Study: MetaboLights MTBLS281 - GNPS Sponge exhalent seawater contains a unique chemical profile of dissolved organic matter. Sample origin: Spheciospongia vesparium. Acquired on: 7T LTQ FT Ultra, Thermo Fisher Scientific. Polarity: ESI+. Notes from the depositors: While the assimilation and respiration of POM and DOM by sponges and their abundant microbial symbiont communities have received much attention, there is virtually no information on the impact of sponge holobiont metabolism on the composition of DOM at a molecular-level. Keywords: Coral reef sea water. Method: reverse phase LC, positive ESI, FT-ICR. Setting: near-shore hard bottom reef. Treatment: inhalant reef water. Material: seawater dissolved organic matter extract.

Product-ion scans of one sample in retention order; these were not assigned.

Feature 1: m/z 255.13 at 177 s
(194.0733, 8%)
(195.1313, 14%)
(195.9677, 6%)
(209.0002, 16%)
(210.0454, 7%)
(219.0434, 8%)
(223.0351, 10%)
(236.1341, 33%)
(237.0651, 100%)
(238.0865, 20%)

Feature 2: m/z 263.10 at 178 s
(146.9376, 14%)
(147.9843, 36%)
(176.0284, 15%)
(203.1205, 14%)
(217.0565, 18%)
(218.0982, 26%)
(219.0268, 24%)
(244.0849, 42%)
(245.0545, 100%)
(246.0558, 61%)

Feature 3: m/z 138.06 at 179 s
(68.9363, 11%)
(72.0600, 10%)
(81.9241, 15%)
(94.9505, 11%)
(95.8837, 98%)
(96.9938, 25%)
(110.0033, 90%)
(111.0895, 49%)
(119.9497, 100%)
(120.9836, 37%)

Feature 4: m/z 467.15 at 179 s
(405.0792, 7%)
(406.1349, 5%)
(421.1460, 10%)
(422.1159, 9%)
(423.1080, 11%)
(424.0581, 6%)
(431.0865, 16%)
(448.1970, 28%)
(449.1108, 100%)
(450.1624, 26%)

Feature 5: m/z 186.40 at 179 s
(125.9610, 16%)
(126.9613, 8%)
(138.0550, 9%)
(140.0851, 14%)
(141.0350, 6%)
(141.9795, 9%)
(143.9798, 14%)
(149.9949, 5%)
(168.0196, 100%)
(169.0797, 21%)

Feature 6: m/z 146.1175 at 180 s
(58.9629, 3%)
(86.0042, 4%)
(88.0475, 3%)
(99.9424, 100%)
(102.0051, 3%)
(103.0139, 3%)
(103.9594, 3%)
(117.9893, 6%)
(128.0097, 33%)
(128.9604, 17%)

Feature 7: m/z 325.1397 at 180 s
(263.0735, 9%)
(265.0507, 6%)
(268.1703, 26%)
(269.1773, 27%)
(279.1700, 16%)
(281.0768, 14%)
(289.1197, 11%)
(307.1333, 100%)
(308.0616, 20%)
(325.1415, 16%)

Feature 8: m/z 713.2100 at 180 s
(509.1985, 7%)
(581.0498, 7%)
(625.5485, 8%)
(648.3154, 8%)
(650.7977, 9%)
(669.2032, 9%)
(677.1771, 13%)
(695.1581, 100%)
(696.0085, 26%)
(703.5220, 6%)

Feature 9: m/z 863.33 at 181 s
(489.0991, 24%)
(616.2877, 15%)
(633.3300, 12%)
(635.8697, 18%)
(662.0607, 21%)
(773.0970, 14%)
(819.2650, 23%)
(827.0011, 12%)
(838.7188, 15%)
(845.1736, 100%)

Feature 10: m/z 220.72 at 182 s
(175.0026, 20%)
(176.0857, 19%)
(177.0265, 14%)
(178.0463, 11%)
(179.0202, 15%)
(191.9846, 18%)
(192.9976, 14%)
(202.0075, 70%)
(203.0648, 100%)
(203.9516, 15%)

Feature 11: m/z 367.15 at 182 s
(229.0980, 16%)
(247.0045, 27%)
(271.0670, 8%)
(321.0435, 15%)
(322.0924, 9%)
(323.0685, 14%)
(331.1143, 14%)
(348.1046, 20%)
(349.0671, 100%)
(350.0737, 27%)

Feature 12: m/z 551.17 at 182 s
(487.0558, 5%)
(489.1037, 6%)
(505.1742, 4%)
(506.3048, 4%)
(507.1454, 7%)
(515.0692, 12%)
(516.0227, 5%)
(532.1129, 14%)
(533.0900, 100%)
(534.1048, 21%)

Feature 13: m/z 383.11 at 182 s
(321.1801, 7%)
(323.1351, 8%)
(337.0852, 12%)
(338.0212, 5%)
(339.0563, 14%)
(347.0797, 12%)
(355.1220, 4%)
(364.2666, 4%)
(365.0589, 100%)
(366.2209, 13%)

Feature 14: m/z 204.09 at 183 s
(125.9120, 19%)
(144.0695, 9%)
(144.9556, 6%)
(158.0424, 34%)
(160.1593, 6%)
(162.0298, 12%)
(167.9312, 21%)
(176.1106, 9%)
(186.0346, 100%)
(187.1775, 16%)

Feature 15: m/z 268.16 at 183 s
(181.9889, 6%)
(194.1802, 9%)
(206.1058, 8%)
(208.0462, 39%)
(222.0309, 25%)
(224.0878, 10%)
(232.1054, 11%)
(239.9875, 7%)
(250.0958, 100%)
(251.0587, 13%)

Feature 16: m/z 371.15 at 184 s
(309.0671, 7%)
(324.2298, 7%)
(325.0883, 10%)
(326.1764, 9%)
(327.2664, 15%)
(335.0625, 12%)
(339.1261, 6%)
(352.1112, 38%)
(353.0579, 100%)
(354.0741, 31%)

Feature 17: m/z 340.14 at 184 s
(278.0704, 7%)
(280.1375, 8%)
(294.1437, 17%)
(295.1376, 6%)
(296.1633, 17%)
(297.0387, 4%)
(304.0318, 11%)
(311.9920, 4%)
(322.0525, 100%)
(323.1203, 20%)

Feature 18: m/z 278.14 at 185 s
(174.1163, 4%)
(216.0041, 6%)
(218.0647, 7%)
(232.0744, 20%)
(234.1858, 16%)
(236.1224, 5%)
(242.0651, 7%)
(249.9998, 13%)
(260.1243, 100%)
(260.9996, 13%)

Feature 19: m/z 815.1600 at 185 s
(383.1305, 25%)
(574.9593, 28%)
(732.9794, 33%)
(753.3785, 39%)
(771.0777, 25%)
(779.1632, 26%)
(789.9732, 35%)
(796.0660, 29%)
(796.6298, 29%)
(797.2145, 100%)

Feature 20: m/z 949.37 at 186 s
(524.7316, 50%)
(525.2993, 44%)
(587.1332, 64%)
(673.2488, 54%)
(748.6649, 49%)
(873.1871, 65%)
(883.8829, 63%)
(913.1148, 100%)
(913.9336, 40%)
(931.1063, 49%)

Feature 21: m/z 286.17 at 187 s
(212.0835, 44%)
(222.0795, 7%)
(226.0677, 100%)
(239.9849, 18%)
(241.0583, 5%)
(241.9785, 14%)
(250.1316, 14%)
(258.0456, 7%)
(268.0835, 98%)
(269.1080, 28%)

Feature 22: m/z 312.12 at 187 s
(248.1643, 5%)
(250.1192, 6%)
(252.1776, 8%)
(266.1219, 17%)
(267.1694, 5%)
(268.1208, 13%)
(276.0250, 16%)
(284.1625, 4%)
(294.0818, 100%)
(295.1438, 17%)

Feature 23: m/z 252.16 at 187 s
(138.1469, 9%)
(190.1046, 7%)
(191.9825, 11%)
(194.0025, 7%)
(206.0798, 17%)
(208.1268, 19%)
(220.0800, 6%)
(224.1047, 8%)
(234.0428, 100%)
(234.9820, 15%)

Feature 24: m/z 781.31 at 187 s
(635.5180, 17%)
(719.2587, 23%)
(727.0780, 21%)
(728.1160, 23%)
(735.2620, 26%)
(737.1103, 27%)
(744.8951, 52%)
(751.1096, 27%)
(762.2458, 18%)
(763.0920, 100%)

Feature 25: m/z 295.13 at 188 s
(233.0404, 8%)
(234.0686, 5%)
(249.0802, 11%)
(250.1165, 8%)
(251.0993, 17%)
(259.1104, 8%)
(265.0955, 12%)
(276.1179, 13%)
(277.0298, 100%)
(277.9817, 10%)

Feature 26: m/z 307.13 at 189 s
(245.1968, 15%)
(247.1236, 9%)
(261.0931, 14%)
(262.0611, 14%)
(263.1104, 20%)
(271.0082, 15%)
(277.0796, 10%)
(288.1699, 32%)
(289.0882, 100%)
(290.1351, 29%)

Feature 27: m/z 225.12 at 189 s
(163.1695, 7%)
(165.0760, 9%)
(166.1460, 8%)
(179.0180, 9%)
(181.0801, 10%)
(197.0706, 10%)
(206.1681, 11%)
(207.0042, 100%)
(208.0760, 23%)
(216.2446, 8%)

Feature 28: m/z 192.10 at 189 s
(118.9718, 33%)
(131.9402, 7%)
(146.0985, 21%)
(148.0846, 10%)
(150.0009, 15%)
(155.9180, 7%)
(160.0705, 44%)
(164.1649, 25%)
(173.9823, 100%)
(174.9956, 27%)

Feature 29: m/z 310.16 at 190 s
(164.0414, 14%)
(248.0006, 9%)
(250.0729, 11%)
(264.0678, 15%)
(266.0665, 11%)
(274.0908, 10%)
(291.0820, 8%)
(292.1375, 100%)
(293.0584, 18%)
(310.1595, 22%)

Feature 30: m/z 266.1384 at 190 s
(165.9252, 8%)
(194.0756, 7%)
(204.0248, 5%)
(206.0495, 5%)
(220.0775, 20%)
(222.0243, 11%)
(230.0923, 7%)
(238.0488, 4%)
(248.0940, 100%)
(249.0813, 9%)

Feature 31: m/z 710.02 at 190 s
(647.1588, 14%)
(648.0153, 15%)
(655.1202, 10%)
(665.3898, 15%)
(666.2300, 24%)
(674.1208, 23%)
(677.4722, 22%)
(691.1342, 67%)
(692.1676, 100%)
(693.0294, 15%)

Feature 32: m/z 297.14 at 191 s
(233.0715, 6%)
(235.0584, 7%)
(237.0583, 7%)
(251.0904, 18%)
(252.1365, 8%)
(253.1360, 15%)
(261.0457, 11%)
(278.1380, 22%)
(279.1105, 100%)
(280.0514, 12%)

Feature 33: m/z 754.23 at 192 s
(298.2894, 9%)
(440.2228, 10%)
(449.2078, 9%)
(470.3522, 9%)
(687.8533, 9%)
(701.1548, 13%)
(710.3167, 24%)
(719.0389, 16%)
(735.9811, 100%)
(737.0535, 29%)

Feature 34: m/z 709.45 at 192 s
(447.4929, 14%)
(603.2526, 8%)
(628.2237, 7%)
(646.9689, 17%)
(665.2031, 37%)
(673.0297, 28%)
(674.0145, 9%)
(676.8915, 9%)
(691.1650, 100%)
(692.0564, 26%)

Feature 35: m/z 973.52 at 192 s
(325.1780, 35%)
(408.3925, 52%)
(576.1995, 23%)
(772.6408, 100%)
(827.3544, 26%)
(867.5064, 27%)
(882.7697, 53%)
(912.0816, 23%)
(929.0803, 41%)
(955.1718, 73%)

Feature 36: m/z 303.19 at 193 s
(148.0010, 19%)
(216.2268, 11%)
(244.1169, 17%)
(257.0246, 18%)
(258.1440, 15%)
(259.1047, 18%)
(267.1443, 11%)
(275.0334, 11%)
(285.0772, 100%)
(286.0467, 36%)

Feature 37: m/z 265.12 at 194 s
(178.9783, 7%)
(203.1706, 6%)
(219.0481, 9%)
(219.9706, 4%)
(221.1242, 13%)
(229.1280, 4%)
(235.2323, 4%)
(237.1137, 4%)
(247.0147, 100%)
(248.0519, 10%)

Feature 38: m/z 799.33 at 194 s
(737.2681, 23%)
(745.4425, 25%)
(753.2589, 31%)
(755.1822, 46%)
(759.3947, 25%)
(769.5439, 23%)
(780.5227, 27%)
(781.2111, 100%)
(782.1144, 94%)
(790.6807, 23%)

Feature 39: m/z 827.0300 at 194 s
(704.7874, 17%)
(728.1537, 15%)
(732.1943, 9%)
(764.1828, 9%)
(765.4826, 13%)
(782.8926, 12%)
(783.5301, 11%)
(791.1106, 24%)
(808.3042, 43%)
(809.1893, 100%)

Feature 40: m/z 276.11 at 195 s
(144.0282, 5%)
(216.0550, 15%)
(230.0829, 23%)
(231.1547, 10%)
(232.1029, 28%)
(240.0278, 10%)
(248.0404, 10%)
(257.1292, 6%)
(258.0294, 100%)
(259.0479, 22%)

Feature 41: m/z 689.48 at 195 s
(592.9440, 9%)
(609.1281, 10%)
(627.7130, 11%)
(645.2286, 29%)
(653.0701, 29%)
(654.0703, 15%)
(657.1828, 12%)
(671.1609, 100%)
(672.1087, 46%)
(672.6166, 8%)

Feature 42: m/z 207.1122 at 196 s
(147.1386, 4%)
(147.9969, 4%)
(161.0739, 14%)
(163.0822, 13%)
(164.9860, 10%)
(176.0316, 5%)
(179.1676, 17%)
(189.0157, 100%)
(189.9947, 22%)
(197.8148, 7%)

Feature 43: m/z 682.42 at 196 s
(602.1790, 9%)
(622.2007, 8%)
(636.0234, 9%)
(638.0648, 14%)
(646.0887, 17%)
(647.2350, 13%)
(652.1700, 7%)
(664.0493, 100%)
(665.0449, 39%)
(665.5474, 9%)

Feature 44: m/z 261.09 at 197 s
(171.8869, 53%)
(201.9410, 7%)
(215.1058, 21%)
(216.1427, 11%)
(216.9948, 14%)
(219.0461, 16%)
(232.9738, 16%)
(242.0341, 20%)
(243.1342, 73%)
(243.9633, 100%)

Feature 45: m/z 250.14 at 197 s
(169.0189, 7%)
(176.1777, 4%)
(190.0417, 9%)
(201.0326, 7%)
(204.0996, 12%)
(206.0182, 16%)
(214.0633, 7%)
(222.0907, 6%)
(232.0980, 100%)
(233.0235, 9%)

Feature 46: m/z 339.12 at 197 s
(277.1263, 10%)
(279.0374, 4%)
(293.1347, 11%)
(294.1234, 5%)
(295.1647, 12%)
(302.9746, 8%)
(309.0719, 4%)
(320.3008, 4%)
(321.0965, 100%)
(322.0924, 13%)

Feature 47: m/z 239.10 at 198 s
(177.0356, 6%)
(178.1130, 6%)
(179.1513, 7%)
(192.9996, 13%)
(195.0663, 13%)
(203.1135, 8%)
(211.0660, 10%)
(220.0899, 6%)
(221.0308, 100%)
(222.0194, 14%)

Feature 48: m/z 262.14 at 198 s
(192.0122, 20%)
(198.0612, 16%)
(202.0154, 14%)
(202.9882, 15%)
(216.0949, 32%)
(218.1426, 31%)
(226.0238, 18%)
(234.0229, 15%)
(244.0262, 100%)
(244.9993, 33%)

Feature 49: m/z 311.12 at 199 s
(153.0514, 8%)
(249.0705, 9%)
(251.1752, 3%)
(265.0568, 15%)
(267.0323, 14%)
(275.0215, 11%)
(281.1771, 10%)
(283.1107, 5%)
(293.1454, 100%)
(294.0564, 14%)

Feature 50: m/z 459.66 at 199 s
(398.1041, 10%)
(413.0634, 9%)
(414.1428, 9%)
(415.1425, 17%)
(416.3867, 9%)
(423.1729, 19%)
(424.0395, 15%)
(441.1016, 100%)
(442.0832, 76%)
(443.0090, 11%)

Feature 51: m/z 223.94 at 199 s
(120.0383, 9%)
(177.0654, 15%)
(177.9814, 16%)
(179.0856, 13%)
(180.0248, 15%)
(195.1327, 12%)
(196.1929, 8%)
(205.0435, 93%)
(206.0625, 100%)
(206.9830, 16%)

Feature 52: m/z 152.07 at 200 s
(82.8786, 19%)
(95.9877, 16%)
(108.9908, 17%)
(109.9208, 63%)
(110.9750, 14%)
(111.9420, 12%)
(117.0262, 14%)
(123.9537, 35%)
(134.0045, 100%)
(135.0446, 46%)

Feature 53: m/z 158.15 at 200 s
(100.0872, 4%)
(101.9554, 30%)
(106.8518, 27%)
(111.9674, 8%)
(115.9351, 8%)
(116.8796, 100%)
(125.9702, 10%)
(130.0068, 7%)
(139.9599, 54%)
(141.0710, 14%)

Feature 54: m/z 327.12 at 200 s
(265.1430, 9%)
(267.0766, 5%)
(281.1396, 12%)
(282.0922, 7%)
(283.0513, 8%)
(291.1434, 12%)
(292.0521, 5%)
(308.3702, 7%)
(309.1036, 100%)
(310.0194, 16%)

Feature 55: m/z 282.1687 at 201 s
(220.0966, 10%)
(222.1939, 11%)
(236.0679, 16%)
(237.1197, 5%)
(238.1246, 13%)
(245.9929, 13%)
(254.1885, 5%)
(263.1270, 9%)
(264.1239, 100%)
(265.0802, 14%)

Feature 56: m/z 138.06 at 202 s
(68.8949, 12%)
(82.0209, 10%)
(95.0089, 16%)
(95.9984, 100%)
(96.9085, 19%)
(108.9815, 10%)
(109.9301, 56%)
(119.9487, 81%)
(121.0480, 82%)
(123.0317, 9%)

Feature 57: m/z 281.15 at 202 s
(121.9401, 8%)
(164.9887, 9%)
(219.0311, 9%)
(220.9831, 6%)
(235.0924, 10%)
(237.0393, 12%)
(245.1251, 20%)
(262.1057, 8%)
(263.0859, 100%)
(264.0024, 11%)

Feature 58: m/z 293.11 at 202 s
(231.0441, 11%)
(231.9958, 7%)
(247.0907, 13%)
(248.1511, 11%)
(249.1170, 16%)
(257.1277, 8%)
(263.0706, 6%)
(274.1062, 30%)
(275.0603, 100%)
(276.0365, 14%)

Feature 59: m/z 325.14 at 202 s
(263.1056, 9%)
(265.0681, 6%)
(268.1907, 19%)
(269.1301, 28%)
(279.0943, 13%)
(280.1042, 6%)
(281.1723, 20%)
(289.0591, 11%)
(307.0557, 100%)
(308.0741, 16%)

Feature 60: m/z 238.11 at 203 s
(150.0954, 6%)
(178.0699, 12%)
(182.0083, 6%)
(192.0353, 19%)
(193.0888, 6%)
(194.0462, 11%)
(195.9471, 6%)
(210.0945, 10%)
(220.0785, 100%)
(220.9499, 12%)

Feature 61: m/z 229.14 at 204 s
(128.9165, 10%)
(146.9432, 9%)
(158.0618, 7%)
(183.0640, 18%)
(184.0856, 7%)
(193.0991, 8%)
(196.9873, 7%)
(201.0676, 9%)
(211.0311, 100%)
(212.0336, 17%)

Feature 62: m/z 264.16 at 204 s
(178.0642, 10%)
(202.0611, 10%)
(204.0602, 6%)
(206.1623, 7%)
(218.1081, 23%)
(220.1234, 20%)
(228.0583, 7%)
(236.0491, 10%)
(246.0714, 100%)
(246.9961, 13%)

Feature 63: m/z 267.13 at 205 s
(181.1463, 5%)
(205.1157, 8%)
(207.0475, 6%)
(221.0370, 14%)
(223.0674, 18%)
(231.0782, 7%)
(236.9952, 4%)
(239.0534, 6%)
(249.0824, 100%)
(250.0211, 11%)

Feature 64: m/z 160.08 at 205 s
(74.0459, 6%)
(84.9552, 5%)
(87.9411, 5%)
(99.8791, 7%)
(114.0928, 12%)
(117.8936, 19%)
(131.9350, 40%)
(137.1524, 5%)
(142.0046, 100%)
(142.9163, 16%)

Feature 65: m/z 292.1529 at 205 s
(230.1009, 8%)
(230.9969, 8%)
(232.1681, 10%)
(246.0056, 24%)
(247.0302, 12%)
(248.1041, 30%)
(256.0592, 12%)
(273.1216, 11%)
(274.0696, 100%)
(275.0657, 32%)

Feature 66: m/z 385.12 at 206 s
(311.1234, 5%)
(321.1801, 10%)
(323.1245, 5%)
(339.0806, 13%)
(340.0335, 4%)
(341.1222, 14%)
(348.9998, 18%)
(367.0591, 100%)
(368.0073, 18%)
(376.2925, 3%)

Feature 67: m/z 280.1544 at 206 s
(134.0311, 4%)
(216.0582, 12%)
(218.0671, 7%)
(220.1856, 11%)
(234.1203, 22%)
(236.1133, 13%)
(244.0577, 8%)
(252.1286, 5%)
(262.0574, 100%)
(263.1928, 18%)

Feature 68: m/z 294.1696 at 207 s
(232.1775, 9%)
(234.1557, 18%)
(235.0720, 7%)
(248.0864, 23%)
(249.0827, 8%)
(250.1532, 21%)
(258.1040, 11%)
(266.1054, 8%)
(276.0760, 100%)
(277.0855, 29%)

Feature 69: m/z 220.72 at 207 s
(175.0348, 18%)
(176.0610, 18%)
(176.9854, 22%)
(178.0205, 15%)
(178.9459, 14%)
(192.0482, 13%)
(193.1516, 20%)
(202.0180, 74%)
(202.9714, 100%)
(204.1103, 17%)

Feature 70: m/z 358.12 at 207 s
(295.9740, 7%)
(297.9933, 6%)
(312.1433, 12%)
(313.2152, 7%)
(314.2317, 15%)
(322.1018, 19%)
(322.9676, 12%)
(339.0331, 12%)
(340.0954, 100%)
(341.0177, 36%)

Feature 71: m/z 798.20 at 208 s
(581.8697, 17%)
(594.3226, 15%)
(626.1660, 13%)
(653.1078, 34%)
(734.0419, 15%)
(754.0724, 27%)
(762.2917, 16%)
(763.0952, 22%)
(779.9651, 100%)
(781.1109, 25%)

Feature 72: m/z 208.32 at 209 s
(148.0711, 7%)
(150.0963, 8%)
(162.0166, 17%)
(163.0607, 8%)
(164.0484, 9%)
(166.9771, 10%)
(177.0664, 18%)
(180.1140, 12%)
(189.9863, 100%)
(191.0316, 30%)

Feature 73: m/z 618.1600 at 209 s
(504.1436, 9%)
(564.9144, 10%)
(573.3976, 8%)
(574.3351, 12%)
(582.3962, 20%)
(583.0030, 15%)
(587.2171, 10%)
(599.2200, 18%)
(600.1559, 100%)
(601.0270, 46%)

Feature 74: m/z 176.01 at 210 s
(89.9153, 14%)
(130.0066, 41%)
(132.8949, 16%)
(134.0593, 22%)
(143.9950, 11%)
(146.0417, 8%)
(147.9964, 40%)
(158.0271, 100%)
(159.0903, 31%)
(167.1045, 19%)

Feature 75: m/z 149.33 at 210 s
(84.8961, 10%)
(105.0196, 10%)
(106.0382, 25%)
(106.9344, 24%)
(109.0666, 10%)
(121.0134, 31%)
(121.9849, 22%)
(130.9239, 100%)
(131.9376, 78%)
(133.8682, 15%)

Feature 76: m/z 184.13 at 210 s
(102.0418, 8%)
(123.9540, 16%)
(124.9001, 8%)
(138.0067, 92%)
(141.9532, 38%)
(142.8503, 9%)
(152.0061, 6%)
(155.8864, 15%)
(166.0253, 100%)
(167.0557, 10%)

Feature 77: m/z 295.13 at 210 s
(233.1707, 11%)
(234.1827, 6%)
(249.0970, 15%)
(250.1011, 9%)
(251.0837, 11%)
(259.0433, 10%)
(266.9985, 7%)
(276.1730, 21%)
(277.0982, 100%)
(278.0630, 11%)

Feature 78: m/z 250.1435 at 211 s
(145.9406, 6%)
(189.0260, 6%)
(190.0732, 6%)
(191.1921, 8%)
(204.9861, 14%)
(207.0927, 13%)
(221.1085, 7%)
(232.1311, 13%)
(233.0560, 100%)
(234.1089, 22%)

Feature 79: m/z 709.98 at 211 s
(603.2539, 17%)
(647.1510, 22%)
(664.0482, 14%)
(665.0906, 23%)
(666.2448, 19%)
(673.0949, 12%)
(674.3283, 20%)
(691.0110, 87%)
(692.0682, 100%)
(693.1241, 18%)

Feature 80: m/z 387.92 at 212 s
(326.0939, 9%)
(328.1072, 11%)
(341.1449, 11%)
(342.0223, 16%)
(343.0739, 19%)
(344.0744, 15%)
(352.0862, 19%)
(369.1054, 75%)
(370.1489, 100%)
(371.0286, 13%)

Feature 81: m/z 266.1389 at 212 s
(164.1839, 8%)
(180.0440, 11%)
(204.0666, 6%)
(206.0863, 18%)
(220.0501, 14%)
(222.0175, 15%)
(230.0944, 9%)
(238.0869, 9%)
(248.1481, 100%)
(249.0831, 11%)

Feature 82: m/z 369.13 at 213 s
(307.2057, 8%)
(309.1409, 5%)
(322.0590, 5%)
(323.1276, 12%)
(324.1361, 8%)
(325.1036, 12%)
(333.0289, 14%)
(350.2352, 25%)
(351.1230, 100%)
(352.0590, 25%)

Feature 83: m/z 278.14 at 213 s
(174.1246, 8%)
(213.9887, 7%)
(216.0712, 8%)
(218.1140, 9%)
(232.0872, 19%)
(234.0766, 15%)
(242.0539, 7%)
(250.0480, 9%)
(260.1225, 100%)
(261.1007, 22%)

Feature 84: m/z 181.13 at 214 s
(111.9305, 9%)
(125.0746, 13%)
(134.9404, 21%)
(139.0454, 13%)
(139.8711, 12%)
(148.8405, 12%)
(153.0614, 24%)
(163.0608, 100%)
(164.1102, 32%)
(166.0706, 9%)

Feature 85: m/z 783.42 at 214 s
(367.3423, 15%)
(474.3625, 15%)
(612.9349, 17%)
(685.5201, 15%)
(721.3268, 20%)
(729.1124, 13%)
(739.1652, 29%)
(747.2099, 28%)
(764.9769, 100%)
(766.1374, 36%)

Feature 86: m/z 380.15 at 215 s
(318.1067, 8%)
(320.1512, 6%)
(334.1535, 19%)
(335.2414, 5%)
(336.0955, 22%)
(344.1279, 12%)
(344.9810, 6%)
(348.1279, 5%)
(362.1224, 100%)
(363.0322, 22%)

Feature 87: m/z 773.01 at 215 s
(540.1947, 18%)
(567.2864, 65%)
(659.2902, 17%)
(689.8635, 19%)
(729.1714, 21%)
(736.9602, 52%)
(750.2098, 18%)
(751.2574, 17%)
(754.1870, 94%)
(755.1069, 100%)

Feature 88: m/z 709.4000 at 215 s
(326.0465, 16%)
(487.8796, 11%)
(600.3777, 13%)
(647.4997, 11%)
(665.2313, 28%)
(673.0574, 25%)
(674.0259, 21%)
(679.1144, 15%)
(691.1226, 100%)
(692.0190, 27%)

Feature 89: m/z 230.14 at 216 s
(155.9246, 8%)
(161.9617, 100%)
(170.0863, 10%)
(184.0728, 4%)
(185.1187, 3%)
(188.0857, 4%)
(194.1128, 4%)
(201.9860, 4%)
(212.0610, 35%)
(213.0040, 6%)

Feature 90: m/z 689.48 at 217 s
(591.0049, 9%)
(600.3868, 13%)
(634.9247, 8%)
(645.1154, 16%)
(652.9814, 19%)
(654.2815, 14%)
(670.3695, 9%)
(671.1566, 100%)
(672.0884, 40%)
(673.1719, 11%)

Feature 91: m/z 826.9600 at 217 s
(427.1544, 16%)
(438.0221, 12%)
(475.0403, 15%)
(606.2527, 11%)
(732.7832, 25%)
(782.1334, 38%)
(783.0555, 27%)
(790.2975, 21%)
(808.4327, 34%)
(809.2131, 100%)

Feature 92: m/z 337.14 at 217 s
(275.1480, 4%)
(277.1673, 3%)
(291.0456, 8%)
(292.0488, 6%)
(293.0436, 7%)
(301.0512, 10%)
(307.1385, 6%)
(318.2474, 4%)
(319.1202, 100%)
(320.0937, 14%)

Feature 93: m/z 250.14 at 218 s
(190.0696, 8%)
(190.9986, 5%)
(204.1075, 18%)
(204.9945, 9%)
(206.0663, 19%)
(214.1676, 5%)
(222.1275, 9%)
(231.1523, 9%)
(232.0297, 100%)
(233.0370, 23%)

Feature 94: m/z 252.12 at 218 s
(164.1153, 5%)
(192.0998, 6%)
(194.1614, 3%)
(206.1696, 8%)
(208.0275, 6%)
(216.0458, 5%)
(220.0974, 4%)
(233.0632, 7%)
(234.1087, 100%)
(235.0089, 8%)

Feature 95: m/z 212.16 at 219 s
(98.0243, 4%)
(151.0887, 4%)
(152.1193, 16%)
(166.0349, 15%)
(168.0405, 11%)
(176.0558, 4%)
(179.9994, 4%)
(184.0073, 12%)
(194.0291, 100%)
(194.8681, 17%)

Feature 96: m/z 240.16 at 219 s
(166.0433, 10%)
(179.9943, 13%)
(194.0391, 13%)
(195.0773, 8%)
(196.1080, 8%)
(204.1070, 5%)
(212.0453, 12%)
(222.0797, 100%)
(222.9729, 11%)
(240.1626, 37%)

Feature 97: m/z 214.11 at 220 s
(121.9646, 18%)
(126.0654, 6%)
(149.9567, 10%)
(153.9393, 14%)
(157.9229, 10%)
(168.0480, 100%)
(170.0273, 5%)
(185.9716, 8%)
(196.0162, 84%)
(197.0868, 5%)

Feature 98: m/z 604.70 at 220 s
(550.7530, 13%)
(551.2709, 7%)
(558.1930, 6%)
(560.1047, 27%)
(561.2352, 12%)
(568.9586, 20%)
(586.2031, 100%)
(587.0997, 75%)
(588.1212, 6%)
(595.6661, 11%)

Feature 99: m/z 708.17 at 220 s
(486.0467, 11%)
(515.1386, 13%)
(602.7785, 10%)
(662.1931, 15%)
(664.2057, 13%)
(673.0110, 20%)
(685.8454, 12%)
(689.8733, 100%)
(690.4397, 29%)
(691.0595, 22%)

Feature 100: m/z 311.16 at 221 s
(247.0925, 4%)
(249.1641, 7%)
(251.1096, 9%)
(252.1073, 4%)
(265.0401, 13%)
(267.1302, 13%)
(275.0667, 11%)
(276.0417, 4%)
(293.0804, 100%)
(294.1262, 23%)

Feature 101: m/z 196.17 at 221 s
(83.8752, 9%)
(136.0086, 10%)
(139.0126, 4%)
(149.9928, 14%)
(154.0425, 11%)
(155.0012, 5%)
(161.0689, 6%)
(168.0610, 9%)
(178.0785, 100%)
(179.0674, 13%)

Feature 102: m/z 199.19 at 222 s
(82.0411, 6%)
(97.9116, 7%)
(107.0372, 8%)
(153.0387, 16%)
(158.0089, 23%)
(163.0164, 19%)
(171.1576, 12%)
(180.9855, 100%)
(182.0140, 14%)
(190.7979, 8%)

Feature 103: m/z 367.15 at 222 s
(286.9503, 6%)
(305.0483, 10%)
(321.0229, 16%)
(322.1003, 11%)
(323.0911, 16%)
(331.0601, 17%)
(337.1201, 7%)
(348.2191, 12%)
(349.0949, 100%)
(350.1235, 26%)

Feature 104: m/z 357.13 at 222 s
(295.0808, 5%)
(296.2235, 5%)
(311.0862, 14%)
(312.1173, 7%)
(313.1992, 13%)
(321.1201, 13%)
(329.0154, 5%)
(338.2372, 14%)
(339.0621, 100%)
(340.0872, 26%)

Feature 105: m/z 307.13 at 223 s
(245.0014, 14%)
(247.0182, 9%)
(261.0677, 12%)
(262.1311, 15%)
(263.0901, 14%)
(271.1206, 9%)
(277.0995, 9%)
(288.1309, 20%)
(289.0944, 100%)
(290.0346, 21%)

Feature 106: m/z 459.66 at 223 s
(397.0989, 9%)
(413.0708, 9%)
(414.0458, 12%)
(415.1555, 15%)
(416.1785, 9%)
(423.1790, 13%)
(423.9983, 17%)
(441.0555, 100%)
(442.0771, 88%)
(443.0261, 20%)

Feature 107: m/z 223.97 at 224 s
(150.0645, 10%)
(163.0840, 10%)
(164.9771, 9%)
(178.0680, 16%)
(179.0007, 27%)
(180.0463, 16%)
(196.0532, 14%)
(205.0784, 55%)
(206.0731, 100%)
(207.0804, 20%)

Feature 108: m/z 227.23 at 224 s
(166.9258, 7%)
(169.0650, 7%)
(181.0899, 21%)
(182.9818, 9%)
(191.1055, 9%)
(194.9551, 5%)
(199.1212, 12%)
(208.9814, 100%)
(209.9966, 20%)
(217.9808, 8%)

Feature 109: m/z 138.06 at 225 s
(81.9615, 9%)
(82.9240, 4%)
(95.9593, 50%)
(96.9497, 12%)
(98.0863, 3%)
(108.8995, 3%)
(109.9629, 27%)
(110.9887, 25%)
(119.9494, 52%)
(121.0763, 100%)

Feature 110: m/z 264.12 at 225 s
(160.0783, 4%)
(202.0975, 4%)
(204.0031, 7%)
(218.0907, 12%)
(220.0582, 11%)
(222.0137, 5%)
(228.0704, 5%)
(236.0995, 6%)
(246.0918, 100%)
(247.0668, 11%)

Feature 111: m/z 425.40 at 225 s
(361.1542, 5%)
(363.2243, 6%)
(364.1704, 5%)
(379.1126, 13%)
(380.1671, 7%)
(381.1863, 13%)
(389.0510, 16%)
(390.0750, 8%)
(407.0847, 100%)
(408.1809, 37%)

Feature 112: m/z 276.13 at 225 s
(186.0389, 9%)
(188.0355, 7%)
(216.0023, 9%)
(230.0451, 19%)
(231.0296, 8%)
(232.1488, 19%)
(248.0727, 12%)
(258.0655, 100%)
(259.1024, 24%)
(266.7855, 8%)

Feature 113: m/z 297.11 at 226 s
(236.1725, 6%)
(237.0585, 6%)
(250.9908, 8%)
(252.0994, 7%)
(253.0584, 17%)
(261.1494, 8%)
(266.1952, 8%)
(278.0961, 24%)
(279.0976, 100%)
(280.0526, 13%)

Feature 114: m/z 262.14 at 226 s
(202.1891, 14%)
(203.0122, 10%)
(216.1164, 39%)
(216.9897, 10%)
(218.1578, 26%)
(220.0996, 9%)
(226.1619, 9%)
(234.1160, 15%)
(244.0638, 100%)
(245.0826, 23%)

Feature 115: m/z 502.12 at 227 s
(440.1495, 9%)
(441.2692, 5%)
(456.1348, 6%)
(457.3335, 3%)
(458.4437, 12%)
(466.1331, 16%)
(467.0180, 16%)
(483.1832, 15%)
(484.0892, 100%)
(484.9959, 28%)

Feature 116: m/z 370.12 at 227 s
(308.1556, 9%)
(324.0716, 12%)
(325.2192, 6%)
(326.1770, 10%)
(333.0321, 4%)
(334.1163, 14%)
(335.0127, 5%)
(351.1686, 23%)
(352.1235, 100%)
(353.0988, 25%)

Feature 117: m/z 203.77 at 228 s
(126.0625, 20%)
(156.9293, 14%)
(158.0037, 26%)
(160.1352, 11%)
(167.9124, 11%)
(175.0733, 11%)
(176.1490, 19%)
(185.0308, 21%)
(186.0122, 100%)
(187.1135, 13%)

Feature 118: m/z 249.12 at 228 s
(164.0916, 7%)
(189.1192, 9%)
(203.0883, 35%)
(204.0362, 16%)
(205.0891, 17%)
(206.0215, 6%)
(221.1274, 13%)
(230.2004, 27%)
(231.0781, 100%)
(232.0835, 23%)
